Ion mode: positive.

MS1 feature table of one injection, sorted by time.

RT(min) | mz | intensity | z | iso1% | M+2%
1.61 | 124.050 | 1.5e1 | - | - | -
1.61 | 121.069 | 1.4e1 | - | - | -
1.62 | 186.953 | 1.4e1 | - | - | -
1.62 | 157.016 | 1.3e1 | - | - | -
1.64 | 136.078 | 1.6e1 | - | - | -
1.65 | 229.146 | 2.3e1 | - | - | -
1.65 | 128.952 | 2.2e1 | - | - | -
1.67 | 113.969 | 2.4e1 | - | - | -
1.67 | 261.052 | 2.2e1 | - | - | -
1.73 | 121.069 | 1.7e1 | - | - | -
1.73 | 381.065 | 1.6e1 | - | - | -
1.73 | 130.969 | 2.7e1 | - | - | -
1.76 | 136.081 | 1.8e1 | - | - | -
1.77 | 166.057 | 3.7e1 | - | - | -
1.79 | 158.964 | 4.3e1 | - | - | -
1.79 | 349.034 | 1.9e1 | - | - | -
1.80 | 141.960 | 6.0e1 | - | - | -
1.80 | 385.064 | 5.6e1 | - | - | -
1.80 | 538.090 | 4.6e1 | - | - | -
1.80 | 338.080 | 2.0e1 | - | - | -
1.81 | 645.123 | 4.7e1 | - | - | -
1.81 | 360.974 | 1.4e1 | - | - | -
1.84 | 130.972 | 3.1e1 | - | - | -
1.84 | 245.066 | 1.9e1 | - | - | -
1.84 | 113.965 | 2.7e1 | - | - | -
1.85 | 188.995 | 1.2e1 | - | - | -
1.86 | 304.137 | 1.4e1 | - | - | -
1.87 | 538.098 | 5.0e1 | - | - | -
1.87 | 666.024 | 3.7e1 | - | - | -
1.87 | 189.957 | 3.2e1 | - | - | -
1.88 | 355.059 | 6.5e1 | - | - | -
1.88 | 119.053 | 5.5e1 | - | - | -
1.88 | 219.129 | 4.9e1 | - | - | -
1.88 | 666.012 | 3.4e1 | - | - | -
1.88 | 298.555 | 2.9e1 | - | - | -
1.88 | 217.946 | 2.3e1 | - | - | -
1.88 | 594.111 | 1.7e1 | - | - | -
1.88 | 539.091 | 1.4e1 | - | - | -
1.89 | 289.961 | 4.5e1 | - | - | -
1.89 | 152.057 | 4.3e1 | - | - | -
1.89 | 247.125 | 3.6e1 | - | - | -
1.91 | 170.042 | 4.2e1 | - | - | -
1.91 | 213.119 | 1.8e1 | - | - | -
1.92 | 189.123 | 3.5e1 | - | - | -
1.93 | 169.011 | 3.1e1 | - | - | -
1.93 | 128.954 | 2.7e1 | - | - | -
1.95 | 349.059 | 4.7e1 | - | - | -
1.95 | 398.180 | 1.8e1 | - | - | -
1.96 | 260.148 | 4.6e1 | - | - | -
1.96 | 588.074 | 1.2e1 | - | - | -
1.96 | 778.232 | 1.2e1 | - | - | -
1.98 | 137.061 | 4.3e1 | - | - | -
1.99 | 229.149 | 5.3e1 | - | - | -
1.99 | 219.123 | 4.8e1 | - | - | -
1.99 | 247.120 | 4.1e1 | - | - | -
1.99 | 121.068 | 2.5e1 | - | - | -
2.00 | 304.140 | 1.2e1 | - | - | -
2.01 | 233.139 | 5.5e1 | - | - | -
2.03 | 116.075 | 4.2e1 | - | - | -
2.04 | 447.180 | 2.9e1 | - | - | -
2.04 | 288.194 | 2.6e1 | - | - | -
2.06 | 285.095 | 1.3e1 | - | - | -
2.08 | 307.070 | 1.4e1 | - | - | -
2.09 | 102.019 | 1.5e1 | - | - | -
2.10 | 143.119 | 1.6e1 | - | - | -
2.10 | 186.947 | 1.4e1 | - | - | -
2.11 | 130.971 | 4.3e1 | - | - | -
2.12 | 251.095 | 2.3e1 | - | - | -
2.13 | 111.023 | 1.4e1 | - | - | -
2.15 | 422.086 | 3.3e1 | - | - | -
2.16 | 203.137 | 4.6e1 | - | - | -
2.16 | 186.961 | 1.7e1 | - | - | -
2.16 | 145.050 | 1.6e1 | - | - | -
2.16 | 230.141 | 1.3e1 | - | - | -
2.17 | 366.112 | 2.4e1 | - | - | -
2.20 | 102.015 | 1.5e1 | - | - | -
2.20 | 114.972 | 1.5e1 | - | - | -
2.21 | 111.984 | 1.4e1 | - | - | -
2.22 | 158.963 | 6.5e1 | - | - | -
2.22 | 113.969 | 5.8e1 | - | - | -
2.22 | 189.118 | 2.3e1 | - | - | -
2.22 | 111.022 | 1.3e1 | - | - | -
2.24 | 269.103 | 4.5e1 | - | - | -
2.25 | 491.169 | 3.7e1 | - | - | -
2.26 | 351.093 | 2.6e1 | - | - | -
2.26 | 158.003 | 2.4e1 | - | - | -
2.27 | 158.960 | 6.3e1 | - | - | -
2.27 | 160.073 | 4.2e1 | - | - | -
2.27 | 186.956 | 1.8e1 | - | - | -
2.27 | 151.093 | 1.6e1 | - | - | -
2.27 | 296.115 | 3.2e1 | - | - | -
2.27 | 239.096 | 2.4e1 | - | - | -
2.27 | 204.132 | 2.1e1 | - | - | -
2.29 | 181.058 | 3.2e1 | - | - | -
2.30 | 128.955 | 3.7e1 | - | - | -
2.31 | 102.020 | 1.2e1 | - | - | -
2.34 | 283.115 | 6.3e1 | - | - | -
2.34 | 186.959 | 1.8e1 | - | - | -
2.35 | 374.088 | 3.2e1 | - | - | -
2.35 | 314.168 | 2.3e1 | - | - | -
2.35 | 111.021 | 1.4e1 | - | - | -
2.36 | 215.134 | 4.1e1 | - | - | -
2.38 | 317.167 | 1.3e1 | - | - | -
2.38 | 271.073 | 2.2e1 | - | - | -
2.38 | 116.070 | 1.4e1 | - | - | -
2.42 | 305.111 | 4.6e1 | - | - | -
2.43 | 186.956 | 2.4e1 | - | - | -
2.43 | 121.092 | 1.9e1 | - | - | -
2.44 | 187.058 | 2.9e1 | - | - | -
2.44 | 169.047 | 4.3e1 | - | - | -
2.46 | 141.960 | 4.7e1 | 1 | 15 | -
2.46 | 113.970 | 4.5e1 | - | - | -
2.46 | 158.006 | 2.8e1 | - | - | -
2.46 | 138.060 | 1.7e1 | - | - | -
2.49 | 215.131 | 2.5e1 | - | - | -
2.49 | 186.957 | 1.8e1 | - | - | -
2.50 | 279.093 | 2.8e1 | - | - | -
2.50 | 130.009 | 1.3e1 | - | - | -
2.51 | 376.146 | 2.6e1 | - | - | -
2.51 | 180.084 | 1.9e1 | - | - | -
2.54 | 149.059 | 5.9e1 | - | - | -
2.54 | 107.053 | 3.1e1 | - | - | -
2.56 | 158.002 | 1.8e1 | - | - | -
2.58 | 137.060 | 2.9e1 | - | - | -
2.58 | 379.127 | 2.3e1 | - | - | -
2.58 | 179.068 | 2.1e1 | - | - | -
2.59 | 434.132 | 2.9e1 | - | - | -
2.60 | 344.065 | 3.1e1 | - | - | -
2.60 | 375.176 | 2.3e1 | - | - | -
2.60 | 213.154 | 1.3e1 | - | - | -
2.61 | 143.120 | 1.7e1 | - | - | -
2.62 | 332.158 | 3.3e1 | - | - | -
2.63 | 169.045 | 5.0e1 | - | - | -
2.64 | 317.168 | 4.9e1 | - | - | -
2.64 | 186.954 | 2.0e1 | - | - | -
2.66 | 249.121 | 6.9e1 | - | - | -
2.66 | 382.143 | 4.0e1 | - | - | -
2.66 | 483.164 | 3.3e1 | - | - | -
2.66 | 195.117 | 2.9e1 | - | - | -
2.66 | 132.104 | 2.5e1 | - | - | -
2.67 | 130.970 | 4.5e1 | - | - | -
2.67 | 171.059 | 2.2e1 | - | - | -
2.67 | 123.047 | 1.9e1 | - | - | -
2.72 | 173.128 | 4.1e1 | - | - | -
2.73 | 111.024 | 2.1e1 | - | - | -
2.75 | 447.117 | 2.6e1 | - | - | -
2.75 | 442.175 | 1.6e1 | - | - | -
2.75 | 177.048 | 1.4e1 | - | - | -
2.76 | 246.138 | 5.5e1 | - | - | -
2.77 | 130.968 | 4.7e1 | - | - | -
2.77 | 516.195 | 3.4e1 | - | - | -
2.77 | 158.081 | 3.4e1 | - | - | -
2.78 | 308.077 | 1.7e1 | - | - | -
2.79 | 143.119 | 1.6e1 | - | - | -
2.81 | 112.078 | 1.2e1 | - | - | -
2.82 | 102.017 | 1.6e1 | - | - | -
2.82 | 462.195 | 1.5e1 | - | - | -
2.83 | 141.961 | 3.6e1 | - | - | -
2.86 | 155.070 | 2.0e1 | - | - | -
2.88 | 143.120 | 2.1e1 | - | - | -
2.88 | 114.973 | 1.4e1 | - | - | -
2.88 | 158.964 | 7.8e1 | - | - | -
2.88 | 158.003 | 3.1e1 | - | - | -
2.89 | 113.968 | 5.6e1 | - | - | -
2.90 | 116.073 | 1.4e1 | - | - | -
2.91 | 363.147 | 3.1e1 | - | - | -
2.93 | 342.191 | 6.8e1 | - | - | -
2.93 | 135.104 | 4.1e1 | - | - | -
2.96 | 128.954 | 4.4e1 | - | - | -
2.96 | 417.189 | 1.6e1 | - | - | -
2.99 | 358.173 | 2.0e1 | - | - | -
3.00 | 374.286 | 2.9e1 | - | - | -
3.02 | 186.954 | 2.7e1 | - | - | -
3.03 | 298.084 | 7.6e1 | - | - | -
3.05 | 158.963 | 7.0e1 | - | - | -
3.06 | 128.954 | 4.2e1 | - | - | -
3.09 | 130.970 | 5.0e1 | - | - | -
3.09 | 111.024 | 2.5e1 | - | - | -
3.09 | 102.019 | 1.9e1 | - | - | -
3.11 | 379.118 | 2.5e1 | - | - | -
3.12 | 265.149 | 5.1e1 | - | - | -
3.12 | 158.003 | 3.3e1 | - | - | -
3.14 | 378.160 | 1.5e1 | - | - | -
3.15 | 460.199 | 1.3e1 | - | - | -
3.15 | 700.086 | 1.3e1 | - | - | -
3.19 | 146.061 | 7.7e1 | - | - | -
3.19 | 263.130 | 5.6e1 | - | - | -
3.21 | 192.062 | 3.4e1 | - | - | -
3.21 | 309.159 | 1.4e1 | - | - | -
3.22 | 353.069 | 5.5e1 | - | - | -
3.22 | 411.060 | 3.4e1 | - | - | -
3.22 | 113.061 | 1.4e1 | - | - | -
3.23 | 295.154 | 4.4e1 | - | - | -
3.23 | 165.054 | 2.5e1 | - | - | -
3.24 | 166.086 | 2.7e1 | - | - | -
3.25 | 166.080 | 1.9e1 | - | - | -
3.28 | 727.151 | 4.5e1 | - | - | -
3.30 | 113.968 | 5.6e1 | - | - | -
3.31 | 338.071 | 6.0e1 | - | - | -
3.31 | 302.195 | 3.1e1 | - | - | -
3.32 | 141.961 | 3.1e1 | - | - | -
3.32 | 186.956 | 2.4e1 | - | - | -
3.32 | 441.065 | 1.9e1 | - | - | -
3.32 | 170.053 | 1.7e1 | - | - | -
3.35 | 757.145 | 4.8e1 | - | - | -
3.35 | 227.160 | 4.0e1 | - | - | -
3.36 | 604.147 | 3.0e1 | - | - | -
3.36 | 573.213 | 2.7e1 | - | - | -
3.37 | 563.089 | 1.3e1 | - | - | -
3.37 | 363.079 | 1.3e1 | - | - | -
3.37 | 599.128 | 6.4e1 | - | - | -
3.39 | 435.165 | 3.6e1 | - | - | -
3.40 | 295.157 | 3.1e1 | - | - | -
3.40 | 111.022 | 2.6e1 | - | - | -
3.40 | 433.207 | 1.3e1 | - | - | -
3.40 | 112.019 | 1.2e1 | - | - | -
3.41 | 551.884 | 4.5e1 | - | - | -
3.42 | 130.010 | 1.3e1 | - | - | -
3.43 | 449.140 | 5.3e1 | - | - | -
3.43 | 411.081 | 1.7e1 | - | - | -
3.45 | 147.044 | 7.2e1 | - | - | -
3.47 | 111.025 | 2.4e1 | - | - | -
3.47 | 235.062 | 1.6e1 | - | - | -
3.48 | 265.147 | 3.5e1 | - | - | -
3.48 | 102.019 | 1.8e1 | - | - | -
3.49 | 186.951 | 2.0e1 | - | - | -
3.49 | 111.985 | 1.5e1 | - | - | -
3.50 | 374.211 | 5.6e1 | - | - | -
3.51 | 131.069 | 2.5e1 | - | - | -
3.51 | 113.065 | 1.5e1 | - | - | -
3.53 | 113.968 | 5.8e1 | - | - | -
3.54 | 457.086 | 4.0e1 | - | - | -
3.54 | 111.988 | 1.3e1 | - | - | -
3.55 | 334.019 | 6.7e1 | - | - | -
3.55 | 117.094 | 5.5e1 | - | - | -
3.55 | 743.140 | 4.1e1 | - | - | -
3.58 | 295.119 | 5.9e1 | - | - | -
3.58 | 147.046 | 3.3e1 | - | - | -
3.59 | 293.107 | 4.6e1 | - | - | -
3.59 | 338.536 | 2.1e1 | - | - | -
3.60 | 608.559 | 4.4e1 | - | - | -
3.60 | 676.018 | 1.6e1 | - | - | -
3.61 | 634.015 | 4.3e1 | - | - | -
3.61 | 635.020 | 4.2e1 | - | - | -
3.61 | 614.091 | 3.4e1 | - | - | -
3.61 | 318.023 | 2.0e1 | - | - | -
3.62 | 607.548 | 5.5e1 | - | - | -
3.62 | 608.065 | 5.3e1 | - | - | -
3.62 | 427.135 | 3.0e1 | - | - | -
3.62 | 481.091 | 2.2e1 | - | - | -
3.63 | 130.162 | 3.2e1 | - | - | -
3.64 | 369.100 | 2.8e1 | - | - | -
3.64 | 145.942 | 1.3e1 | - | - | -
3.66 | 727.148 | 6.9e1 | - | - | -
3.66 | 295.151 | 6.7e1 | - | - | -
3.66 | 565.106 | 2.7e1 | - | - | -
3.67 | 130.015 | 1.5e1 | - | - | -
3.68 | 111.020 | 2.6e1 | - | - | -
3.68 | 409.188 | 1.4e1 | - | - | -
3.69 | 452.139 | 7.0e1 | - | - | -
3.69 | 141.961 | 3.7e1 | - | - | -
3.69 | 611.108 | 2.0e1 | - | - | -
3.69 | 479.061 | 1.6e1 | - | - | -
3.70 | 280.068 | 5.1e1 | - | - | -
3.70 | 773.141 | 2.6e1 | - | - | -
3.71 | 743.143 | 7.0e1 | - | - | -
3.71 | 158.003 | 3.3e1 | - | - | -
3.71 | 111.024 | 2.4e1 | - | - | -
3.72 | 437.172 | 5.8e1 | - | - | -
3.73 | 130.969 | 5.0e1 | - | - | -
3.73 | 420.216 | 3.3e1 | - | - | -
3.73 | 459.249 | 2.0e1 | - | - | -
3.75 | 128.955 | 4.3e1 | - | - | -
3.75 | 733.300 | 1.3e1 | - | - | -
3.76 | 102.019 | 2.0e1 | - | - | -
3.77 | 245.181 | 6.8e1 | - | - | -
3.79 | 598.100 | 2.8e1 | - | - | -
3.79 | 688.290 | 2.0e1 | - | - | -
3.79 | 600.574 | 1.9e1 | - | - | -
3.80 | 1795.171 | 6.3e1 | - | - | -
3.80 | 607.559 | 6.1e1 | - | - | -
3.80 | 581.669 | 5.0e1 | - | - | -
3.80 | 675.047 | 2.2e1 | - | - | -
3.81 | 680.019 | 5.2e1 | - | - | -
3.81 | 1183.169 | 5.0e1 | - | - | -
3.81 | 585.805 | 4.0e1 | - | - | -
3.81 | 1185.141 | 3.1e1 | 1 | 65 | -
3.81 | 445.133 | 3.0e1 | - | - | -
3.81 | 318.013 | 1.7e1 | - | - | -
3.81 | 1212.073 | 1.2e1 | - | - | -
3.82 | 683.018 | 2.2e1 | - | - | -
3.82 | 629.083 | 1.7e1 | - | - | -
3.83 | 474.222 | 1.5e1 | - | - | -
3.84 | 141.091 | 1.7e1 | - | - | -
3.84 | 620.064 | 1.6e1 | - | - | -
3.86 | 634.013 | 7.7e1 | - | - | -
3.86 | 318.020 | 2.4e1 | - | - | -
3.86 | 263.130 | 1.7e1 | - | - | -
3.87 | 302.193 | 3.3e1 | - | - | -
3.87 | 189.123 | 2.8e1 | - | - | -
3.88 | 1185.119 | 2.5e1 | - | - | -
3.88 | 310.024 | 1.2e1 | - | - | -
3.89 | 592.064 | 5.1e1 | - | - | -
3.89 | 620.039 | 2.1e1 | - | - | -
3.92 | 209.148 | 6.9e1 | - | - | -
3.92 | 614.544 | 4.1e1 | - | - | -
3.92 | 112.962 | 1.3e1 | - | - | -
3.92 | 411.170 | 2.3e1 | - | - | -
3.93 | 633.096 | 7.7e1 | - | - | -
3.93 | 666.032 | 4.9e1 | - | - | -
3.93 | 637.103 | 1.4e1 | - | - | -
3.94 | 635.072 | 4.2e1 | - | - | -
3.95 | 111.022 | 2.4e1 | - | - | -
3.97 | 640.224 | 6.9e1 | - | - | -
3.98 | 102.018 | 1.8e1 | - | - | -
3.98 | 111.989 | 1.4e1 | - | - | -
3.99 | 158.004 | 3.1e1 | - | - | -
4.00 | 582.107 | 6.2e1 | - | - | -
4.00 | 141.960 | 3.1e1 | - | - | -
4.01 | 632.259 | 2.2e1 | - | - | -
4.01 | 110.020 | 1.3e1 | - | - | -
4.02 | 207.136 | 3.4e1 | - | - | -
4.02 | 338.046 | 3.3e1 | - | - | -
4.02 | 475.196 | 1.3e1 | - | - | -
4.03 | 263.129 | 2.9e1 | - | - | -
4.03 | 272.104 | 6.8e1 | - | - | -
4.03 | 127.079 | 5.1e1 | - | - | -
4.03 | 155.069 | 2.2e1 | - | - | -
4.05 | 452.203 | 4.9e1 | 1 | 30 | -
4.06 | 1746.191 | 6.0e1 | 1 | 156 | -
4.06 | 1977.326 | 5.5e1 | - | - | -
4.06 | 589.070 | 1.3e1 | - | - | -
4.07 | 1151.160 | 7.6e1 | - | - | -
4.07 | 570.118 | 4.5e1 | - | - | -
4.07 | 571.122 | 3.2e1 | - | - | -
4.07 | 604.061 | 1.6e1 | - | - | -
4.08 | 481.935 | 2.8e1 | - | - | -
4.09 | 1069.018 | 7.2e1 | - | - | -
4.10 | 422.038 | 2.4e1 | - | - | -
4.11 | 612.122 | 6.3e1 | - | - | -
4.11 | 581.100 | 3.6e1 | - | - | -
4.12 | 151.038 | 6.7e1 | - | - | -
4.12 | 431.069 | 6.3e1 | - | - | -
4.13 | 757.153 | 3.5e1 | - | - | -
4.13 | 169.047 | 1.9e1 | - | - | -
4.14 | 466.169 | 3.7e1 | - | - | -
4.14 | 773.121 | 7.5e1 | - | - | -
4.15 | 1693.278 | 6.4e1 | - | - | -
4.15 | 1695.292 | 4.1e1 | - | - | -
4.15 | 642.229 | 3.5e1 | - | - | -
4.16 | 1151.184 | 6.8e1 | - | - | -
4.16 | 603.065 | 4.8e1 | - | - | -
4.16 | 591.558 | 3.5e1 | - | - | -
4.16 | 330.529 | 3.1e1 | - | - | -
4.16 | 1748.201 | 2.6e1 | - | - | -
4.16 | 301.154 | 2.2e1 | - | - | -
4.16 | 957.044 | 2.0e1 | - | - | -
4.16 | 660.043 | 2.0e1 | - | - | -
4.17 | 569.102 | 5.3e1 | - | - | -
4.17 | 664.030 | 4.8e1 | - | - | -
4.17 | 667.039 | 1.5e1 | - | - | -
4.18 | 531.553 | 1.3e1 | - | - | -
4.19 | 181.046 | 7.1e1 | - | - | -
4.19 | 635.057 | 1.5e1 | - | - | -
4.20 | 159.102 | 5.5e1 | - | - | -
4.23 | 348.034 | 1.6e1 | - | - | -
4.24 | 757.145 | 4.7e1 | - | - | -
4.24 | 330.228 | 3.6e1 | - | - | -
4.25 | 593.109 | 3.6e1 | - | - | -
4.25 | 332.098 | 3.5e1 | - | - | -
4.25 | 755.139 | 1.3e1 | - | - | -
4.26 | 141.963 | 3.4e1 | - | - | -
4.26 | 236.755 | 1.5e1 | - | - | -
4.28 | 738.043 | 2.6e1 | - | - | -
4.28 | 653.027 | 1.6e1 | - | - | -
4.29 | 552.281 | 6.6e1 | - | - | -
4.29 | 1213.164 | 3.7e1 | 1 | 77 | -
4.29 | 1189.175 | 2.1e1 | - | - | -
4.29 | 341.120 | 1.7e1 | - | - | -
4.30 | 633.068 | 5.3e1 | - | - | -
4.30 | 619.079 | 4.2e1 | - | - | -
4.30 | 599.342 | 4.1e1 | - | - | -
4.30 | 325.024 | 2.3e1 | - | - | -
4.30 | 1190.207 | 1.8e1 | - | - | -
4.30 | 762.291 | 1.2e1 | - | - | -
4.30 | 346.210 | 3.2e1 | - | - | -
4.30 | 581.104 | 2.1e1 | - | - | -
4.31 | 577.104 | 4.7e1 | - | - | -
4.31 | 102.020 | 1.7e1 | - | - | -
4.32 | 279.159 | 7.0e1 | - | - | -
4.32 | 158.003 | 3.0e1 | - | - | -
4.33 | 111.019 | 3.4e1 | - | - | -
4.34 | 113.967 | 6.0e1 | - | - | -
4.34 | 169.979 | 1.3e1 | - | - | -
4.35 | 111.022 | 3.3e1 | - | - | -
4.35 | 209.079 | 3.1e1 | - | - | -
4.35 | 111.979 | 1.3e1 | - | - | -
4.36 | 580.119 | 1.9e1 | - | - | -
4.36 | 737.093 | 5.8e1 | - | - | -
4.37 | 741.142 | 7.4e1 | 1 | 60 | -
